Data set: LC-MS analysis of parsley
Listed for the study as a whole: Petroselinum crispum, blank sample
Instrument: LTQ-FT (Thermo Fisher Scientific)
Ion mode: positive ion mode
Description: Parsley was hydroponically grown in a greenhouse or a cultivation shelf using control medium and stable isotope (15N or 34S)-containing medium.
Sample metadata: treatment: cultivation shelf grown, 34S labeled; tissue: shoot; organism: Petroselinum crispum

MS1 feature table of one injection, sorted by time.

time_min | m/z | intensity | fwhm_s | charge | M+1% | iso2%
38.10 | 479.119 | 7.7e4 | 20 | 1 | 26 | -
38.15 | 556.239 | 5.4e4 | 25 | 1 | 45 | -
38.15 | 552.898 | 4.2e4 | 11 | - | - | -
38.18 | 1167.400 | 4.2e4 | 13 | 1 | 53 | 20
38.20 | 434.275 | 4.6e4 | 10 | 1 | 24 | -
38.23 | 406.244 | 9.4e4 | 15 | 1 | 18 | -
38.23 | 552.892 | 5.0e4 | 22 | - | - | -
38.23 | 701.266 | 3.6e4 | 22 | 1 | 30 | -
38.26 | 552.883 | 5.0e4 | 20 | - | - | -
38.26 | 691.107 | 4.8e4 | 14 | - | - | -
38.26 | 389.217 | 4.8e4 | 22 | 1 | 21 | -
38.29 | 309.191 | 1.4e5 | 12 | 1 | 15 | -
38.32 | 458.260 | 1.1e5 | 17 | 1 | 17 | -
38.32 | 881.460 | 6.6e4 | 14 | 1 | 48 | 12
38.32 | 486.291 | 4.3e4 | 15 | - | - | -
38.32 | 898.486 | 3.9e4 | 11 | 1 | 36 | -
38.35 | 485.223 | 7.7e4 | 19 | 1 | 20 | -
38.35 | 741.203 | 6.2e4 | 12 | 1 | 41 | -
38.35 | 479.189 | 4.6e4 | 12 | 1 | 17 | -
38.38 | 549.124 | 7.5e4 | 19 | 1 | 32 | -
38.38 | 614.306 | 4.3e4 | 9 | - | - | -
38.41 | 500.242 | 4.0e4 | 14 | - | - | -
38.46 | 614.326 | 5.8e4 | 13 | - | - | -
38.46 | 691.113 | 4.8e4 | 8 | - | - | -
38.49 | 614.334 | 5.3e4 | 16 | - | - | -
38.49 | 346.150 | 3.8e4 | 8 | - | - | -
38.51 | 552.895 | 4.9e4 | 14 | - | - | -
38.54 | 691.125 | 5.5e4 | 25 | - | - | -
38.54 | 502.641 | 3.6e4 | 23 | - | - | -
38.57 | 301.071 | 5.7e4 | 14 | 1 | 21 | -
38.57 | 552.911 | 5.7e4 | 16 | - | - | -
38.57 | 521.260 | 4.5e4 | 14 | 1 | 28 | -
38.59 | 614.341 | 6.1e4 | 25 | - | - | -
38.59 | 661.307 | 5.9e4 | 14 | 1 | 34 | -
38.62 | 464.139 | 1.0e5 | 11 | 1 | 21 | -
38.62 | 665.375 | 8.3e4 | 11 | 1 | 34 | -
38.62 | 552.880 | 4.2e4 | 8 | - | - | -
38.67 | 325.139 | 5.8e4 | 13 | - | - | -
38.72 | 430.228 | 1.4e5 | 12 | 1 | 17 | -
38.72 | 458.260 | 6.0e4 | 13 | 1 | 20 | -
38.72 | 281.159 | 4.4e4 | 12 | - | - | -
38.78 | 501.218 | 1.0e5 | 16 | 1 | 21 | -
38.78 | 518.244 | 7.2e4 | 16 | 1 | 15 | -
38.78 | 771.183 | 7.0e4 | 12 | 1 | 40 | -
38.78 | 691.117 | 5.0e4 | 22 | - | - | -
38.78 | 502.635 | 3.7e4 | 20 | - | - | -
38.87 | 552.904 | 5.5e4 | 53 | - | - | -
38.87 | 207.137 | 3.7e4 | 19 | 1 | 21 | -
38.90 | 535.108 | 7.5e4 | 17 | - | - | -
38.90 | 885.434 | 7.2e4 | 17 | 1 | 44 | 16
38.90 | 425.157 | 4.5e4 | 15 | 1 | 20 | -
38.90 | 614.317 | 4.5e4 | 9 | - | - | -
38.90 | 550.177 | 4.5e4 | 25 | - | - | -
38.90 | 404.228 | 4.1e4 | 17 | - | - | -
38.90 | 691.104 | 4.0e4 | 13 | - | - | -
38.90 | 425.093 | 4.0e4 | 27 | - | - | -
38.90 | 919.345 | 4.0e4 | 13 | 1 | 56 | -
38.94 | 432.259 | 1.4e5 | 17 | 1 | 22 | -
38.94 | 885.432 | 7.7e4 | 13 | 1 | 40 | -
38.94 | 519.243 | 7.3e4 | 15 | 1 | 22 | -
38.94 | 790.423 | 7.3e4 | 12 | 1 | 43 | -
38.94 | 207.138 | 6.9e4 | 15 | 1 | 11 | -
38.94 | 400.218 | 6.4e4 | 19 | 1 | 24 | -
38.94 | 786.412 | 5.1e4 | 13 | 1 | 47 | -
38.97 | 813.209 | 5.0e4 | 17 | 1 | 31 | -
38.97 | 859.215 | 3.9e4 | 17 | 1 | 46 | -
39.00 | 463.217 | 1.2e5 | 16 | 1 | 21 | -
39.00 | 509.223 | 4.3e4 | 12 | - | - | -
39.00 | 480.244 | 3.9e4 | 20 | 1 | 23 | -
39.03 | 631.260 | 1.3e5 | 18 | 1 | 30 | 10
39.03 | 613.249 | 7.5e4 | 18 | 1 | 34 | -
39.07 | 614.360 | 4.4e4 | 12 | - | - | -
39.07 | 552.927 | 3.7e4 | 8 | - | - | -
39.17 | 691.136 | 4.2e4 | 28 | - | - | -
39.24 | 500.176 | 1.4e5 | 24 | 1 | 22 | -
39.24 | 549.124 | 4.6e4 | 18 | 1 | 29 | -
39.24 | 516.265 | 3.9e4 | 43 | - | - | -
39.24 | 614.342 | 3.7e4 | 18 | - | - | -
39.27 | 614.336 | 3.9e4 | 20 | - | - | -
39.34 | 427.087 | 3.7e4 | 30 | 1 | 29 | -
39.41 | 679.224 | 7.6e4 | 24 | 1 | 32 | 9
39.51 | 511.239 | 6.9e4 | 16 | 1 | 22 | -
39.51 | 565.119 | 4.2e4 | 16 | 1 | 30 | -
39.61 | 631.260 | 9.1e4 | 21 | 1 | 32 | -
39.61 | 552.893 | 3.9e4 | 22 | - | - | -
39.61 | 691.110 | 3.7e4 | 20 | - | - | -
39.68 | 491.191 | 1.2e5 | 15 | 1 | 21 | -
39.68 | 447.222 | 5.4e4 | 13 | 1 | 18 | -
39.71 | 443.298 | 5.0e4 | 13 | 1 | 22 | -
39.71 | 400.218 | 4.9e4 | 15 | 1 | 20 | -
39.80 | 614.312 | 5.3e4 | 16 | - | - | -
39.80 | 691.100 | 4.6e4 | 29 | - | - | -
39.80 | 552.884 | 4.5e4 | 18 | - | - | -
39.80 | 309.191 | 4.2e4 | 11 | - | - | -
39.86 | 452.183 | 3.7e4 | 16 | 1 | 23 | -
39.88 | 413.108 | 5.7e4 | 18 | - | - | -
39.88 | 384.223 | 4.0e4 | 16 | - | - | -
39.91 | 621.181 | 4.7e4 | 16 | 1 | 43 | -
39.94 | 691.091 | 3.9e4 | 16 | - | - | -
39.94 | 552.878 | 3.8e4 | 33 | - | - | -
